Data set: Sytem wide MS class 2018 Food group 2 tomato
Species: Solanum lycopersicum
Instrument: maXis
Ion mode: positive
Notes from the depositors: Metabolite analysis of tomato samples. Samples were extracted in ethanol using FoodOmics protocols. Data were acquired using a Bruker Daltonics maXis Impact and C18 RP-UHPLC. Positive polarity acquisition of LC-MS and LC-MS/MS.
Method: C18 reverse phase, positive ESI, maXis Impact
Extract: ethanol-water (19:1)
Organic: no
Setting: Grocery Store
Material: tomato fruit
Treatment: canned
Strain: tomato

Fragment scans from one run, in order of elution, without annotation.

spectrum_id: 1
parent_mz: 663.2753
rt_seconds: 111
mz_array: [232.1185,231.1131,215.0917,214.0869,188.0724,168.0801,159.1013,158.0972]
intensity_array: [150,999,100,378,154,55,44,485]

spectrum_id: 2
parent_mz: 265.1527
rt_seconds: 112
mz_array: [178.0583,177.0556,149.0603,146.0325,145.0289,134.0367,118.0373,117.0340]
intensity_array: [64,982,283,80,999,45,44,259]

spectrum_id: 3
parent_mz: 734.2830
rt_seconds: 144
mz_array: [382.1201,381.1161,376.1629,373.1796,197.0819,179.0713,145.0490,137.0598]
intensity_array: [46,999,108,44,171,196,75,147]

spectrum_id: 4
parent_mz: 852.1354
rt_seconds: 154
mz_array: [623.0328,622.0284,232.1160,231.1138,214.0878,188.0710,168.0789,159.0990,158.0984,130.0643]
intensity_array: [102,679,141,999,169,107,51,46,238,42]

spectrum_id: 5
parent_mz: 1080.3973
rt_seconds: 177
mz_array: [1080.3988,384.1798,383.1736,382.1713,237.1159,236.1132,203.0921,125.0606]
intensity_array: [155,45,169,999,88,682,263,268]

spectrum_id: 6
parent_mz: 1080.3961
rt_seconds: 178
mz_array: [1080.3947,383.1740,382.1706,237.1158,236.1129,203.0923,185.0812,125.0604]
intensity_array: [185,200,999,78,664,263,43,227]

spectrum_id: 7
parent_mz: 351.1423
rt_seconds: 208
mz_array: [351.1416,303.1313,146.0592,136.0760,129.1035,120.0811,120.0515,110.0717,91.0561,84.0823]
intensity_array: [999,58,90,134,82,87,70,99,62,71]

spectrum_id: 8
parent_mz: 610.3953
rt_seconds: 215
mz_array: [594.3931,593.3887,592.3845,431.3348,430.3321]
intensity_array: [77,375,999,71,172]

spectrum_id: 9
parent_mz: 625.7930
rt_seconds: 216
mz_array: [624.0349,623.0320,622.0280,617.2894,616.7898,592.3862,541.0098,540.0075,536.2623,535.7617]
intensity_array: [160,999,547,81,138,74,108,97,70,110]

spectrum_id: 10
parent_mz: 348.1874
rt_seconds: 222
mz_array: [303.0555,294.1888,293.1862,223.1151,222.1139,165.0549,137.0591,124.0477,123.0445,112.1127]
intensity_array: [72,45,234,84,660,101,57,63,999,72]

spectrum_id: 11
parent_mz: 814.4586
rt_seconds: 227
mz_array: [634.3939,606.3716,605.3691,575.3756,574.3742,545.3474,436.2779,435.2755,255.2123,135.0810]
intensity_array: [269,478,999,430,935,217,282,822,626,577]

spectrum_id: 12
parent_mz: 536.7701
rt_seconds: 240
mz_array: [529.2698,528.7679,528.2655,527.7642,415.3417,414.3379,145.0494,112.0767]
intensity_array: [45,215,676,999,111,395,72,122]
